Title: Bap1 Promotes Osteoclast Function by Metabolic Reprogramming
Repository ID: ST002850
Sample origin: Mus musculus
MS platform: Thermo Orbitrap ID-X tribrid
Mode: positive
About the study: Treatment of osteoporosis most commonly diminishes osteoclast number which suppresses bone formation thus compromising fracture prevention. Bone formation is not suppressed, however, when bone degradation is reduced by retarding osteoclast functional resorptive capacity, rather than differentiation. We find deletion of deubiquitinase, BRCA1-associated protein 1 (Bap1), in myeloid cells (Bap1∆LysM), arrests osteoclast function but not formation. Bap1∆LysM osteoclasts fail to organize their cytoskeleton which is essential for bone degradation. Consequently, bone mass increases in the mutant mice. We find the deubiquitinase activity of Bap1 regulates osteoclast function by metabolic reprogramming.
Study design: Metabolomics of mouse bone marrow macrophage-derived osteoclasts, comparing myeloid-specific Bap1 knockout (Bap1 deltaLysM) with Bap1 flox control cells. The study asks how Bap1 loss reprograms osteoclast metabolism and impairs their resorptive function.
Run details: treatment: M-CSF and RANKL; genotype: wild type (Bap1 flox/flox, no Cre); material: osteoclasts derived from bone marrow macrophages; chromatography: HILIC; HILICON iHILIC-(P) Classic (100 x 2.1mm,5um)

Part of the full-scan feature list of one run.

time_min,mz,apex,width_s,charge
6.09,512.766,1.9e4,11,-
6.09,290.269,1.9e4,135,-
6.12,604.385,1.3e5,9,1
6.12,74.024,1.1e5,9,-
6.12,87.055,1.1e5,12,-
6.12,411.247,9.9e4,11,-
6.12,776.415,6.9e4,11,-
6.12,408.222,5.1e4,5,-
6.12,570.336,4.9e4,11,-
6.12,626.855,4.2e4,7,-
6.12,242.077,3.5e4,9,-
6.12,276.169,3.1e4,12,-
6.12,317.193,2.3e4,14,-
6.15,217.129,1.7e5,11,-
6.15,116.034,1.4e5,9,-
6.15,454.277,1.1e5,11,1
6.15,227.642,1.1e5,9,-
6.15,73.790,7.0e4,7,-
6.15,148.073,6.9e4,11,-
6.15,616.367,5.9e4,9,-
6.15,686.099,5.2e4,9,-
6.15,336.159,5.1e4,7,-
6.15,776.666,3.1e4,9,-
6.15,169.058,1.9e4,9,-
6.15,365.204,1.8e4,9,-
6.15,102.129,1.5e4,9,-
6.18,314.182,2.0e5,11,2
6.18,147.080,1.1e5,7,-
6.18,300.203,5.8e4,9,-
6.18,519.289,5.3e4,11,-
6.18,189.123,4.9e4,9,-
6.18,219.098,4.3e4,14,-
6.18,246.145,4.1e4,9,-
6.18,275.053,3.8e4,9,-
6.18,84.046,3.8e4,9,-
6.18,293.159,3.7e4,5,-
6.18,375.199,3.6e4,9,-
6.18,419.207,3.3e4,14,-
6.18,344.691,3.2e4,9,-
6.18,420.245,2.8e4,9,-
6.18,670.389,2.8e4,11,-
6.18,162.076,2.5e4,11,-
6.18,567.289,2.0e4,7,-
6.18,542.831,1.3e4,7,-
6.21,609.328,1.9e5,9,2
6.21,357.225,1.8e5,11,1
6.21,306.130,1.2e5,9,-
6.21,156.042,1.2e5,11,-
6.21,184.073,9.0e4,5,-
6.21,458.236,8.2e4,9,-
6.21,260.172,7.2e4,11,-
6.21,331.209,6.7e4,13,-
6.21,585.311,5.5e4,7,1
6.21,531.278,4.3e4,7,-
6.21,445.277,3.5e4,20,-
6.21,528.314,2.7e4,14,-
6.21,444.246,2.5e4,13,-
6.21,357.188,2.5e4,11,-
6.21,942.894,2.3e4,7,-
6.21,256.153,2.2e4,18,-
6.21,645.332,1.5e4,7,-
6.21,365.106,1.3e4,9,-
6.21,124.076,1.3e4,9,-
6.24,414.246,1.5e5,9,-
6.24,569.313,1.1e5,9,2
6.24,367.150,8.5e4,9,-
6.24,289.187,6.8e4,7,-
6.24,315.203,5.2e4,11,-
6.24,303.203,5.0e4,11,-
6.24,347.193,3.5e4,9,-
6.24,427.140,2.6e4,9,-
6.24,360.150,2.6e4,9,-
6.24,641.362,2.3e4,7,-
6.24,75.055,1.5e4,13,-
6.27,373.219,1.7e5,13,1
6.27,168.044,1.1e5,9,-
6.27,717.381,9.2e4,9,3
6.27,714.389,6.5e4,9,1
6.27,214.091,4.6e4,29,-
6.27,457.277,4.4e4,11,-
6.27,72.044,3.9e4,9,-
6.27,357.698,3.9e4,11,-
6.27,90.057,3.5e4,9,-
6.27,588.336,3.5e4,9,-
6.27,418.241,3.4e4,23,-
6.27,232.140,3.1e4,9,-
6.27,333.172,3.1e4,13,-
6.27,235.092,2.8e4,9,-
6.27,544.309,2.7e4,16,-
6.27,93.040,2.7e4,52,-
6.27,444.256,2.5e4,14,-
6.27,69.033,2.5e4,11,-
6.27,637.365,2.3e4,13,-
6.27,516.314,1.9e4,13,-
6.27,329.182,1.6e4,9,-
6.27,263.161,1.6e4,9,-
6.27,487.262,1.3e4,16,-
6.30,360.224,1.5e5,22,1
6.30,345.213,1.4e5,11,1
6.30,286.158,1.2e5,11,2
6.30,416.250,9.8e4,16,1
6.30,404.250,6.4e4,13,-
6.30,194.085,6.2e4,29,-
6.30,571.308,4.6e4,9,-
6.30,643.316,4.5e4,9,-
6.30,117.066,3.9e4,11,-
6.30,173.021,3.4e4,11,-
6.30,430.222,3.4e4,9,-
6.30,162.112,2.9e4,14,-
6.30,615.853,2.4e4,11,-
6.30,651.321,2.2e4,14,-
6.33,112.051,7.6e4,13,-
6.33,728.363,7.5e4,9,3
6.33,431.261,4.1e4,21,-
6.33,125.000,3.5e4,13,-
6.33,185.070,3.3e4,11,-
6.33,308.064,3.0e4,9,-
6.33,184.081,2.6e4,11,-
6.33,489.278,2.3e4,11,-
6.33,371.696,2.1e4,9,-
6.33,501.278,1.6e4,14,-
6.36,386.240,1.7e5,16,1
6.36,430.086,1.3e5,9,-
6.36,367.139,1.0e5,11,-
6.36,400.075,1.0e5,9,-
6.36,76.039,9.6e4,13,-
6.36,508.109,7.5e4,9,-
6.36,678.342,7.4e4,11,1
6.36,414.091,6.5e4,9,-
6.36,86.096,4.7e4,14,-
6.36,589.812,4.4e4,11,2
6.36,459.267,4.3e4,14,-
6.36,314.669,3.7e4,5,-
6.36,425.214,3.1e4,11,-
6.36,395.161,3.0e4,13,-
6.36,227.187,2.7e4,13,-
6.36,531.289,2.4e4,9,-
6.36,266.123,2.2e4,9,-
6.36,118.064,2.2e4,22,-
6.36,728.743,1.8e4,13,-
6.36,152.071,1.7e4,36,-
6.36,572.304,1.7e4,11,-
6.36,239.149,1.2e4,20,-
6.39,97.028,1.4e5,11,-
6.39,479.787,1.4e5,11,2
6.39,118.086,1.2e5,14,-
6.39,286.151,9.0e4,9,-
6.39,377.239,7.3e4,9,-
6.39,601.312,7.2e4,9,2
6.39,347.025,6.8e4,11,-
6.39,345.106,5.7e4,9,-
6.39,271.104,5.6e4,9,-
6.39,649.079,5.6e4,7,-
6.39,231.098,4.8e4,14,-
6.39,471.785,4.3e4,14,2
6.39,206.055,4.2e4,14,-
6.39,213.016,4.1e4,11,-
6.39,594.299,3.9e4,9,-
6.39,491.223,3.6e4,7,-
6.39,302.172,3.4e4,11,-
6.39,304.679,2.5e4,7,-
6.39,447.256,2.3e4,9,-
6.39,517.273,2.1e4,23,-
6.39,393.191,2.0e4,11,-
6.39,298.097,1.9e4,20,-
6.39,134.071,1.8e4,25,-
6.39,729.411,1.7e4,11,-
6.39,289.164,1.6e4,9,-
6.42,388.230,1.2e5,13,1
6.42,347.204,9.3e4,16,-
6.42,456.256,7.8e4,11,-
6.42,323.145,5.8e4,9,-
6.42,390.235,5.3e4,13,-
6.42,502.298,5.3e4,9,-
6.42,329.193,5.3e4,11,-
6.42,258.145,5.2e4,7,-
6.42,228.632,3.5e4,9,-
6.42,488.283,2.6e4,11,-
6.42,165.113,2.4e4,39,-
6.42,123.067,1.9e4,23,-
6.42,397.208,1.7e4,9,-
6.42,284.664,1.7e4,14,-
6.42,151.096,1.1e4,55,-
6.42,148.087,1.0e4,43,-
6.45,255.064,4.5e4,9,-
6.45,365.185,3.2e4,9,-
6.45,683.014,2.6e4,7,-
6.45,329.716,2.4e4,11,-
6.45,512.513,2.1e4,9,-
6.45,400.255,2.0e4,13,-
6.45,512.780,1.8e4,9,-
6.45,232.166,1.8e4,7,-
6.45,97.065,1.6e4,23,-
6.45,374.214,1.4e4,7,-
6.48,205.082,1.2e5,11,-
6.48,343.719,7.5e4,11,-
6.48,627.346,7.2e4,9,1
6.48,176.093,6.1e4,45,-
6.48,399.129,5.9e4,7,-
6.48,443.261,5.5e4,9,-
